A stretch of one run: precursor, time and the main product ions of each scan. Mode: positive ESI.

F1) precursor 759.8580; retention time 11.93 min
x:759.8582 y:1000, x:489.3262 y:51, x:117.0964 y:47, x:431.2807 y:46, x:460.3026 y:45, x:438.2927 y:44, x:467.3137 y:44, x:737.4989 y:35, x:175.1376 y:34, x:409.2689 y:34
x:447.2975 y:33, x:402.2629 y:33, x:496.3322 y:32, x:723.4872 y:32, x:547.3669 y:32, x:467.8158 y:32, x:525.3574 y:31, x:518.3463 y:31, x:505.3409 y:29, x:491.3225 y:28
x:576.3888 y:26, x:460.8053 y:25, x:438.7927 y:25, x:525.8568 y:25, x:679.4623 y:25, x:389.2550 y:24, x:583.3977 y:24, x:621.4231 y:23

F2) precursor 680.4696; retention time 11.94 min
x:677.4108 y:1000, x:677.9509 y:498, x:677.4557 y:458, x:678.2024 y:420, x:117.0965 y:363, x:678.4570 y:322, x:678.4057 y:314, x:677.2146 y:290, x:680.4714 y:279, x:497.3242 y:245
x:666.4633 y:244, x:677.7104 y:242, x:417.2688 y:236, x:678.9536 y:230, x:555.8661 y:223, x:447.2903 y:220, x:403.2632 y:214, x:533.3468 y:210, x:554.3762 y:204, x:540.8719 y:203
x:475.3146 y:200, x:666.2119 y:193, x:87.0511 y:192, x:395.2496 y:192, x:482.3161 y:192, x:584.3876 y:192, x:526.3467 y:190, x:562.3699 y:188

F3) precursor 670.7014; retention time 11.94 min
x:670.7036 y:1000, x:667.2032 y:160, x:667.4510 y:147, x:667.7010 y:101, x:583.3906 y:53, x:447.2891 y:49, x:439.2780 y:45, x:540.3544 y:42, x:667.9481 y:41, x:504.3375 y:40
x:526.3464 y:40, x:525.3548 y:37, x:417.2702 y:37, x:591.3918 y:36, x:482.3132 y:36, x:511.3411 y:35, x:395.2561 y:33, x:519.3366 y:33, x:475.3050 y:31, x:666.9500 y:30
x:446.2848 y:30, x:613.4034 y:30, x:555.3562 y:30, x:117.0983 y:29, x:667.7960 y:29, x:467.3066 y:29, x:548.8578 y:29, x:438.2935 y:28

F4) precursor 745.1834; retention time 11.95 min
x:745.1827 y:1000, x:467.3131 y:82, x:438.2921 y:78, x:409.2712 y:73, x:496.3340 y:69, x:737.5044 y:59, x:447.2965 y:58, x:525.3533 y:55, x:505.3373 y:50, x:380.2510 y:50
x:679.4619 y:50, x:621.4199 y:44, x:563.3790 y:43, x:554.3764 y:43, x:496.8356 y:43, x:525.8563 y:43, x:389.2537 y:43, x:117.0957 y:43, x:438.7937 y:41, x:467.8133 y:39
x:725.8316 y:36, x:725.4958 y:35, x:186.1289 y:34, x:409.7741 y:33, x:175.1371 y:31, x:583.3998 y:31, x:351.2310 y:28, x:738.5085 y:27

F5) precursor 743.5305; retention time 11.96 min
x:409.2707 y:1000, x:438.2927 y:983, x:467.3117 y:961, x:496.3327 y:926, x:737.5037 y:859, x:447.2952 y:815, x:740.5062 y:756, x:505.3384 y:713, x:679.4641 y:709, x:525.3549 y:665
x:380.2494 y:635, x:389.2534 y:606, x:621.4186 y:565, x:740.2490 y:561, x:117.0961 y:552, x:563.3784 y:545, x:175.1376 y:526, x:438.7906 y:522, x:554.3726 y:504, x:467.8124 y:471
x:409.7712 y:448, x:496.8367 y:417, x:740.1763 y:402, x:583.8987 y:381, x:525.8542 y:380, x:725.8390 y:373, x:233.1780 y:372, x:725.4966 y:363

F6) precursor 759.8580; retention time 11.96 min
x:759.8585 y:1000, x:431.2833 y:48, x:467.3116 y:42, x:438.2905 y:41, x:460.3034 y:39, x:117.0966 y:38, x:447.2960 y:36, x:489.3260 y:35, x:409.2708 y:34, x:496.3337 y:33
x:525.3528 y:33, x:518.3481 y:33, x:679.4632 y:31, x:737.5005 y:31, x:621.4193 y:29, x:175.1364 y:28, x:402.2614 y:28, x:389.2549 y:28, x:723.4851 y:28, x:547.3638 y:27
x:375.2384 y:26, x:433.2815 y:26, x:505.3367 y:25, x:186.1281 y:25, x:489.8289 y:25, x:380.2487 y:25, x:373.2397 y:25, x:665.4443 y:24

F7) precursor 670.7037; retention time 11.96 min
x:670.7034 y:1000, x:667.2019 y:98, x:667.4532 y:81, x:439.2792 y:47, x:446.2889 y:46, x:667.7039 y:43, x:461.2974 y:39, x:117.0967 y:38, x:424.2749 y:37, x:533.3538 y:35
x:511.8386 y:34, x:526.3450 y:29, x:642.4296 y:28, x:388.2478 y:27, x:467.3173 y:27, x:666.9548 y:27, x:395.2506 y:27, x:591.8862 y:27, x:504.3328 y:26, x:99.0863 y:26
x:621.4198 y:26, x:419.2622 y:25, x:446.7958 y:25, x:519.3384 y:25, x:548.3533 y:25, x:405.2513 y:24, x:175.1367 y:24, x:562.3716 y:24

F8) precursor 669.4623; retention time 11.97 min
x:666.4589 y:1000, x:666.2095 y:833, x:665.9601 y:523, x:666.7102 y:481, x:666.9567 y:426, x:667.2074 y:245, x:667.4535 y:241, x:226.9534 y:166, x:158.9682 y:98, x:417.2639 y:79
x:667.6849 y:70, x:533.3505 y:69, x:511.3409 y:68, x:540.3574 y:64, x:157.1269 y:63, x:667.1100 y:62, x:504.3292 y:60, x:463.2867 y:59, x:424.2730 y:58, x:460.3047 y:57
x:497.3203 y:57, x:446.2822 y:56, x:467.3073 y:55, x:591.8909 y:55, x:438.2930 y:55, x:562.3610 y:54, x:117.0961 y:51, x:475.3123 y:50

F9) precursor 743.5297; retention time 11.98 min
x:438.2896 y:1000, x:467.3104 y:958, x:737.5012 y:906, x:447.2956 y:855, x:525.3535 y:835, x:496.3323 y:801, x:679.4609 y:788, x:409.2695 y:777, x:740.5012 y:730, x:563.3780 y:697
x:621.4196 y:695, x:389.2520 y:661, x:505.3357 y:653, x:117.0958 y:624, x:380.2477 y:566, x:496.8341 y:514, x:467.8116 y:502, x:175.1368 y:501, x:554.3734 y:487, x:438.7906 y:477
x:525.8519 y:418, x:186.1283 y:411, x:740.2445 y:401, x:583.3950 y:385, x:554.8739 y:381, x:738.5047 y:367, x:351.2274 y:364, x:680.4650 y:329

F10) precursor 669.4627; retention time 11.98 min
x:666.2073 y:1000, x:666.4587 y:966, x:666.7094 y:546, x:665.9577 y:520, x:666.9531 y:303, x:667.2014 y:302, x:667.4522 y:200, x:226.9569 y:171, x:667.7026 y:89, x:446.2883 y:77
x:158.9696 y:76, x:497.3210 y:73, x:577.3781 y:72, x:489.3145 y:68, x:519.3312 y:68, x:621.4226 y:66, x:555.3732 y:63, x:569.3839 y:62, x:133.0907 y:62, x:620.4077 y:60
x:439.2786 y:59, x:579.3705 y:57, x:475.8127 y:57, x:402.2584 y:56, x:667.1107 y:55, x:541.3499 y:54, x:175.1376 y:53, x:562.3714 y:53

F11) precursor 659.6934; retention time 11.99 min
x:659.6958 y:1000, x:656.1904 y:222, x:656.6913 y:209, x:656.4429 y:193, x:496.3288 y:86, x:656.9450 y:71, x:533.3481 y:69, x:409.2715 y:62, x:453.2943 y:55, x:655.9448 y:55
x:419.2635 y:53, x:467.3135 y:52, x:395.2561 y:51, x:583.8920 y:51, x:554.3796 y:46, x:371.2495 y:44, x:555.3680 y:43, x:388.2446 y:42, x:540.3553 y:42, x:505.3376 y:41
x:540.8528 y:40, x:482.8149 y:40, x:644.9312 y:39, x:525.3490 y:39, x:226.9569 y:38, x:380.2498 y:36, x:389.2522 y:36, x:620.4059 y:36

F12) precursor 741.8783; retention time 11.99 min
x:467.3099 y:1000, x:438.2893 y:943, x:409.2695 y:831, x:496.3321 y:746, x:525.3519 y:741, x:737.5029 y:724, x:447.2944 y:639, x:380.2474 y:609, x:554.3733 y:602, x:505.3354 y:571
x:563.3765 y:562, x:679.4598 y:542, x:438.7920 y:505, x:621.4189 y:499, x:117.0960 y:470, x:389.2538 y:462, x:525.8531 y:419, x:496.8358 y:416, x:740.2464 y:398, x:351.2272 y:392
x:583.3932 y:361, x:175.1371 y:354, x:467.8127 y:352, x:409.7706 y:315, x:186.1284 y:290, x:313.2014 y:279, x:371.2432 y:264, x:739.9908 y:261

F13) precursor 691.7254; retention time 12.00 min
x:409.2684 y:1000, x:117.0959 y:909, x:689.4466 y:729, x:438.2878 y:719, x:525.3524 y:680, x:467.3107 y:648, x:505.3369 y:636, x:621.4149 y:634, x:605.4107 y:584, x:431.2811 y:555
x:691.7275 y:551, x:679.4608 y:547, x:690.1409 y:547, x:563.3815 y:524, x:671.2061 y:518, x:467.8156 y:516, x:447.2955 y:495, x:496.3310 y:495, x:554.3680 y:493, x:460.3009 y:482
x:389.2524 y:472, x:438.7970 y:472, x:671.4572 y:472, x:583.3948 y:435, x:665.4321 y:435, x:496.8311 y:430, x:87.0493 y:416, x:175.1366 y:416

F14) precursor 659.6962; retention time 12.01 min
x:659.6962 y:1000, x:656.4410 y:138, x:656.1909 y:131, x:656.6977 y:104, x:645.1799 y:50, x:482.3182 y:48, x:656.9407 y:44, x:453.2929 y:44, x:467.3081 y:42, x:540.3572 y:39
x:438.2901 y:38, x:447.2942 y:38, x:583.3883 y:38, x:475.3076 y:38, x:526.3471 y:38, x:395.2581 y:36, x:446.2825 y:36, x:489.3253 y:36, x:409.2695 y:34, x:391.2293 y:34
x:496.3323 y:33, x:439.2822 y:31, x:613.4035 y:31, x:525.8507 y:30, x:533.3475 y:30, x:366.2331 y:30, x:511.3405 y:30, x:117.0975 y:29

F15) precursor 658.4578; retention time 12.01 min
x:656.4420 y:1000, x:655.9340 y:794, x:656.1936 y:586, x:656.6907 y:433, x:525.3524 y:335, x:467.3193 y:194, x:655.4319 y:191, x:359.2226 y:179, x:655.6880 y:177, x:453.2950 y:173
x:656.9459 y:169, x:409.2696 y:159, x:540.3505 y:159, x:216.9249 y:157, x:424.2782 y:155, x:175.1405 y:144, x:158.9684 y:143, x:388.2441 y:143, x:419.2640 y:143, x:453.8012 y:143
x:563.3760 y:143, x:475.8087 y:141, x:555.3683 y:141, x:389.2512 y:140, x:555.8641 y:139, x:467.8026 y:136, x:562.3557 y:131, x:489.3181 y:129

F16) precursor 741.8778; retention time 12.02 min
x:438.2907 y:1000, x:467.3134 y:987, x:409.2684 y:875, x:496.3316 y:866, x:737.5021 y:821, x:525.3539 y:778, x:447.2940 y:766, x:679.4595 y:761, x:621.4181 y:633, x:389.2535 y:621
x:554.3749 y:591, x:505.3344 y:582, x:380.2490 y:573, x:563.3754 y:560, x:467.8124 y:553, x:496.8338 y:496, x:117.0959 y:486, x:525.8545 y:475, x:438.7916 y:438, x:175.1366 y:424
x:583.3937 y:402, x:186.1277 y:349, x:738.5042 y:345, x:740.2441 y:341, x:409.7700 y:340, x:157.1259 y:329, x:554.8743 y:321, x:233.1781 y:311

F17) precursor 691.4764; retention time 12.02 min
x:670.9525 y:1000, x:691.4725 y:709, x:554.3742 y:685, x:226.9525 y:624, x:671.4503 y:532, x:525.3535 y:523, x:689.4419 y:489, x:117.0953 y:471, x:380.2444 y:448, x:467.3077 y:448
x:438.2895 y:443, x:671.2078 y:429, x:447.2924 y:395, x:612.4166 y:365, x:621.4187 y:359, x:505.3289 y:354, x:496.3319 y:353, x:409.2661 y:314, x:87.0494 y:293, x:175.1401 y:290
x:157.1267 y:278, x:460.8031 y:270, x:115.0806 y:268, x:583.3903 y:257, x:520.3234 y:254, x:525.8575 y:254, x:670.7010 y:248, x:563.3779 y:242

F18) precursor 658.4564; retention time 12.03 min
x:656.1886 y:1000, x:656.4410 y:661, x:655.9366 y:538, x:621.4152 y:318, x:656.6929 y:288, x:656.9440 y:264, x:117.0969 y:263, x:226.9549 y:253, x:525.3558 y:253, x:467.3110 y:242
x:175.1354 y:229, x:460.2959 y:214, x:395.2510 y:209, x:380.2516 y:205, x:526.3501 y:200, x:453.2982 y:197, x:447.2963 y:194, x:591.3920 y:194, x:569.8803 y:192, x:562.3620 y:191
x:366.2300 y:187, x:496.8324 y:184, x:158.9684 y:183, x:424.2749 y:183, x:612.4162 y:176, x:504.3239 y:171, x:554.3713 y:169, x:381.2387 y:168

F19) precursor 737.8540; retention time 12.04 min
x:467.3125 y:1000, x:438.2900 y:997, x:409.2688 y:923, x:447.2939 y:915, x:117.0961 y:877, x:505.3360 y:820, x:496.3329 y:815, x:525.3549 y:739, x:621.4189 y:736, x:389.2541 y:702
x:679.4619 y:702, x:563.3771 y:698, x:175.1366 y:688, x:380.2517 y:551, x:554.3741 y:433, x:115.0807 y:427, x:157.1269 y:414, x:467.8131 y:397, x:233.1788 y:393, x:157.1087 y:353
x:186.1287 y:353, x:313.2006 y:348, x:226.9545 y:339, x:735.4713 y:330, x:496.8331 y:322, x:583.3933 y:307, x:351.2289 y:305, x:409.7701 y:286

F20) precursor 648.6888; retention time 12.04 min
x:648.6887 y:1000, x:645.4346 y:549, x:645.1846 y:540, x:645.6821 y:412, x:646.4266 y:165, x:395.2561 y:134, x:646.9327 y:109, x:460.3054 y:96, x:226.9555 y:90, x:634.4139 y:77
x:645.9310 y:77, x:402.2650 y:75, x:175.1357 y:68, x:489.3268 y:66, x:431.2827 y:65, x:646.1879 y:65, x:417.2630 y:62, x:605.4137 y:61, x:644.9350 y:60, x:540.3506 y:58
x:496.3299 y:57, x:482.3126 y:57, x:429.2866 y:56, x:547.3763 y:55, x:490.3159 y:53, x:533.3481 y:53, x:634.1725 y:52, x:389.2557 y:49

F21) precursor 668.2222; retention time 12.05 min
x:666.2068 y:1000, x:666.4590 y:731, x:665.9588 y:610, x:666.7088 y:447, x:226.9547 y:210, x:496.3314 y:116, x:438.2916 y:113, x:621.4229 y:105, x:467.3131 y:105, x:554.3776 y:104
x:525.3506 y:102, x:158.9694 y:87, x:446.2859 y:87, x:583.3885 y:83, x:447.2920 y:83, x:563.3774 y:83, x:389.2519 y:81, x:409.2674 y:79, x:380.2475 y:75, x:89.0660 y:74
x:555.3745 y:74, x:612.4153 y:70, x:525.8499 y:67, x:424.2709 y:67, x:99.0868 y:66, x:431.2769 y:66, x:402.2583 y:65, x:534.3376 y:64

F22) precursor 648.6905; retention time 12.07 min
x:648.6898 y:1000, x:645.1872 y:183, x:645.4335 y:166, x:646.9315 y:104, x:646.4288 y:100, x:645.9354 y:93, x:645.6824 y:88, x:634.1762 y:73, x:540.8682 y:58, x:569.3779 y:58
x:460.3025 y:57, x:402.2571 y:55, x:634.4319 y:52, x:424.2714 y:52, x:366.2312 y:52, x:511.3363 y:52, x:395.2567 y:49, x:525.3498 y:49, x:446.2794 y:47, x:584.4003 y:46
x:175.1364 y:46, x:226.9528 y:46, x:496.3336 y:43, x:619.4133 y:43, x:453.2951 y:42, x:547.3730 y:42, x:389.2518 y:41, x:467.3117 y:41

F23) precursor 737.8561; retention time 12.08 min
x:467.3114 y:1000, x:117.0960 y:890, x:438.2890 y:849, x:409.2688 y:805, x:447.2945 y:776, x:496.3329 y:751, x:505.3355 y:707, x:175.1364 y:667, x:389.2534 y:642, x:621.4199 y:639
x:380.2495 y:634, x:525.3528 y:597, x:563.3763 y:570, x:679.4630 y:555, x:467.8140 y:379, x:233.1784 y:373, x:554.3723 y:371, x:115.0805 y:361, x:186.1284 y:333, x:157.1278 y:322
x:438.7925 y:285, x:108.0907 y:268, x:157.1072 y:255, x:99.0867 y:253, x:409.7747 y:244, x:496.8340 y:240, x:313.2031 y:236, x:351.2273 y:233

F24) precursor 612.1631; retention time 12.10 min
x:612.1629 y:1000, x:226.9554 y:80, x:216.9253 y:74, x:380.2444 y:69, x:591.8932 y:63, x:447.2978 y:61, x:438.2857 y:54, x:90.9816 y:52, x:609.3886 y:50, x:362.8303 y:47
x:467.3083 y:47, x:504.3303 y:43, x:583.3903 y:41, x:496.8372 y:38

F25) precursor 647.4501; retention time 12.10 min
x:645.1840 y:1000, x:644.9327 y:877, x:645.4382 y:677, x:645.6854 y:477, x:117.0951 y:252, x:389.2542 y:221, x:504.3305 y:215, x:554.3779 y:212, x:447.2912 y:206, x:409.2715 y:200
x:490.3058 y:194, x:645.9340 y:188, x:511.3354 y:185, x:467.3162 y:183, x:460.3047 y:178, x:371.2446 y:171, x:540.3550 y:165, x:366.2387 y:163, x:424.2690 y:157, x:419.2594 y:154
x:453.2957 y:153, x:525.3552 y:152, x:562.3791 y:149, x:491.3206 y:147, x:637.4064 y:142, x:380.2489 y:139, x:373.2374 y:138, x:519.3503 y:137

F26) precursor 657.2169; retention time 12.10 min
x:467.3137 y:1000, x:504.3304 y:938, x:569.3766 y:859, x:446.2888 y:848, x:447.2934 y:781, x:526.3446 y:750, x:525.3504 y:746, x:388.2437 y:725, x:424.2731 y:721, x:496.3286 y:721
x:438.2887 y:707, x:468.3032 y:677, x:555.3701 y:658, x:417.2632 y:656, x:511.3334 y:649, x:226.9560 y:646, x:541.3540 y:645, x:175.1364 y:637, x:621.4181 y:607, x:512.3243 y:605
x:117.0951 y:591, x:409.2696 y:586, x:410.2629 y:584, x:391.2323 y:570, x:591.3955 y:570, x:584.3878 y:566, x:439.2881 y:554, x:637.4180 y:550

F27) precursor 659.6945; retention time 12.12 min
x:659.6931 y:1000, x:117.0963 y:71, x:489.3223 y:45, x:540.3604 y:43, x:496.3336 y:42, x:653.4065 y:41, x:554.3735 y:40, x:438.2920 y:40, x:583.3942 y:38, x:467.3089 y:38
x:431.2800 y:37, x:525.3508 y:36, x:447.2906 y:36, x:460.2995 y:32, x:490.3168 y:32, x:446.2868 y:31, x:389.2536 y:30, x:454.2891 y:30, x:541.3491 y:30, x:380.2476 y:29
x:656.1829 y:29, x:133.0909 y:29, x:175.1384 y:28, x:511.3371 y:28, x:409.2680 y:28, x:439.2838 y:28, x:525.8542 y:28, x:424.2725 y:28

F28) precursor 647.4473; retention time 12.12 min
x:645.1854 y:1000, x:644.9336 y:909, x:645.4382 y:809, x:117.0976 y:322, x:645.6877 y:299, x:496.3260 y:294, x:175.1367 y:276, x:453.3003 y:271, x:467.3077 y:267, x:554.8680 y:261
x:438.2885 y:259, x:431.2762 y:245, x:460.3022 y:243, x:576.3882 y:208, x:489.3296 y:202, x:380.2453 y:199, x:547.3699 y:195, x:461.2971 y:192, x:417.2661 y:181, x:490.3218 y:181
x:87.0499 y:179, x:447.2908 y:179, x:467.8055 y:179, x:540.3585 y:174, x:410.2599 y:173, x:482.3196 y:170, x:583.8964 y:169, x:548.3625 y:168

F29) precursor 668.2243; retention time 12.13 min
x:666.2049 y:1000, x:666.4565 y:758, x:665.9569 y:485, x:666.7079 y:449, x:621.4080 y:153, x:438.2888 y:134, x:226.9559 y:130, x:554.3657 y:130, x:447.2870 y:126, x:467.3102 y:124
x:175.1377 y:123, x:409.2682 y:119, x:525.3505 y:116, x:648.4329 y:115, x:648.9382 y:110, x:648.6887 y:108, x:438.7935 y:105, x:467.8158 y:104, x:496.3337 y:99, x:505.3303 y:99
x:380.2474 y:96, x:496.8341 y:83, x:99.0863 y:82, x:639.3981 y:80, x:489.3219 y:77, x:554.8669 y:77, x:563.3721 y:76, x:583.3987 y:76

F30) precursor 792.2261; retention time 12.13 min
x:745.1804 y:1000, x:744.8450 y:892, x:745.5127 y:664, x:482.3147 y:632, x:175.1366 y:615, x:453.2914 y:582, x:438.2899 y:551, x:117.0956 y:527, x:424.2739 y:501, x:767.5151 y:464
x:554.3726 y:433, x:496.3324 y:428, x:540.3566 y:401, x:447.2976 y:381, x:569.3801 y:345, x:467.3148 y:325, x:99.0848 y:322, x:233.1782 y:315, x:745.8473 y:315, x:737.4967 y:308
x:157.1270 y:304, x:621.4188 y:302, x:409.2646 y:283, x:651.4261 y:278, x:389.2524 y:275, x:525.3495 y:274, x:679.4615 y:272, x:511.3368 y:266

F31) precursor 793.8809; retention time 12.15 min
x:793.8799 y:1000, x:745.1831 y:125, x:744.8466 y:93, x:745.5182 y:79, x:511.3411 y:62, x:117.0963 y:57, x:482.3159 y:54, x:540.3580 y:54, x:467.3121 y:52, x:395.2548 y:50
x:409.2718 y:49, x:438.2942 y:47, x:175.1368 y:47, x:453.2975 y:46, x:424.2751 y:45, x:767.5128 y:44, x:389.2582 y:43, x:496.3307 y:43, x:737.5063 y:40, x:569.3825 y:36
x:709.4714 y:36, x:679.4629 y:34, x:419.2634 y:34, x:447.2961 y:34, x:569.8785 y:34, x:467.8145 y:33, x:366.2335 y:33, x:460.3021 y:32

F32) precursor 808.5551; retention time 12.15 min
x:808.5571 y:1000, x:157.1271 y:60, x:475.3046 y:53, x:175.1378 y:53, x:117.0962 y:51, x:467.3136 y:50, x:409.2719 y:47, x:417.2665 y:47, x:504.3278 y:46, x:533.3526 y:46
x:525.3547 y:45, x:446.2896 y:44, x:475.8093 y:39, x:563.3792 y:39, x:753.4941 y:37, x:795.5518 y:36, x:99.0858 y:36, x:447.2885 y:36, x:525.8531 y:35, x:438.2940 y:34
x:679.4647 y:34, x:591.3987 y:34, x:405.2452 y:32, x:759.8519 y:32, x:569.3734 y:31, x:186.1282 y:31, x:562.8782 y:31, x:562.3717 y:30

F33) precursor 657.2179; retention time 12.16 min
x:525.3535 y:1000, x:496.3334 y:915, x:554.3768 y:699, x:175.1368 y:674, x:541.3524 y:667, x:409.2673 y:642, x:621.4168 y:630, x:380.2501 y:607, x:468.3022 y:589, x:432.2732 y:570
x:569.3802 y:553, x:438.2866 y:549, x:483.3068 y:545, x:133.0901 y:536, x:505.3366 y:522, x:117.0968 y:520, x:454.2871 y:509, x:402.2640 y:507, x:563.3752 y:499, x:467.3061 y:490
x:584.3954 y:490, x:388.2529 y:488, x:511.3360 y:484, x:653.4175 y:482, x:439.2890 y:480, x:447.2928 y:476, x:467.8147 y:476, x:489.3230 y:476

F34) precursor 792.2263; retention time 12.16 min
x:745.1823 y:1000, x:117.0968 y:701, x:175.1371 y:685, x:744.8481 y:658, x:453.2944 y:649, x:157.1273 y:632, x:409.2700 y:612, x:745.5182 y:588, x:477.3044 y:584, x:540.3596 y:558
x:482.3161 y:551, x:419.2623 y:544, x:233.1768 y:542, x:389.2545 y:527, x:737.5052 y:496, x:447.2927 y:482, x:424.2724 y:474, x:467.8147 y:474, x:511.3408 y:462, x:438.2897 y:461
x:767.5197 y:456, x:186.1273 y:438, x:467.3087 y:436, x:511.8395 y:432, x:380.2513 y:431, x:621.4185 y:431, x:99.0873 y:421, x:651.4310 y:412

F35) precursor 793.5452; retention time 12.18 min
x:793.5468 y:1000, x:117.0959 y:85, x:745.1810 y:81, x:745.5201 y:74, x:453.2954 y:73, x:409.2690 y:70, x:424.2749 y:69, x:744.8503 y:67, x:482.3181 y:61, x:99.0860 y:61
x:395.2550 y:57, x:511.3382 y:56, x:467.3111 y:53, x:438.2883 y:52, x:175.1377 y:48, x:554.3773 y:48, x:157.1260 y:48, x:496.3340 y:47, x:709.4687 y:45, x:505.3359 y:45
x:525.3580 y:43, x:540.3576 y:43, x:563.3779 y:43, x:419.2676 y:42, x:593.3906 y:42, x:767.5123 y:42, x:737.5038 y:42, x:569.3815 y:42

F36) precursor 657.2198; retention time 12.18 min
x:460.3040 y:1000, x:525.3534 y:858, x:409.2701 y:734, x:467.3094 y:705, x:621.4226 y:669, x:373.2368 y:653, x:117.0968 y:648, x:389.2546 y:631, x:554.3758 y:619, x:489.3225 y:592
x:496.3342 y:572, x:583.3963 y:561, x:518.3447 y:556, x:380.2494 y:554, x:454.2871 y:547, x:541.8469 y:534, x:446.2887 y:504, x:99.0865 y:489, x:175.1370 y:473, x:431.2835 y:471
x:483.2976 y:455, x:87.0503 y:446, x:496.8358 y:432, x:482.8237 y:426, x:410.2596 y:421, x:467.8098 y:419, x:547.3675 y:419, x:613.4119 y:417

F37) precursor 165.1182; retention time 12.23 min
x:107.0657 y:1000, x:124.0917 y:752, x:148.0945 y:156, x:83.0672 y:107, x:66.0423 y:65, x:163.1016 y:60, x:108.0710 y:59, x:125.0917 y:57, x:149.0936 y:55

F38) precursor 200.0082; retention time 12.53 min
x:176.9918 y:1000, x:158.9814 y:454, x:195.0026 y:394, x:140.9702 y:317, x:174.9965 y:265, x:156.9832 y:139, x:168.9772 y:117, x:122.9594 y:78, x:138.9726 y:78, x:132.9808 y:68
x:186.9450 y:65, x:84.9687 y:62, x:168.9354 y:59, x:150.9645 y:56, x:176.9471 y:49, x:90.9577 y:43, x:133.9711 y:42, x:178.9871 y:34, x:116.9843 y:34

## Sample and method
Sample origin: Mus musculus
Instrument: impact
Health: Chagas disease (infected)
Method: LC-MS C18 positive ESI, maXis Impact
Infection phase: post
Material: feces
Latitude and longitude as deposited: 32.84 N, 117.26 W
Time: day 49 post-infection
Treatment: Trypanosoma cruzi infection (CL+Luc)
Extract: 50% methanol
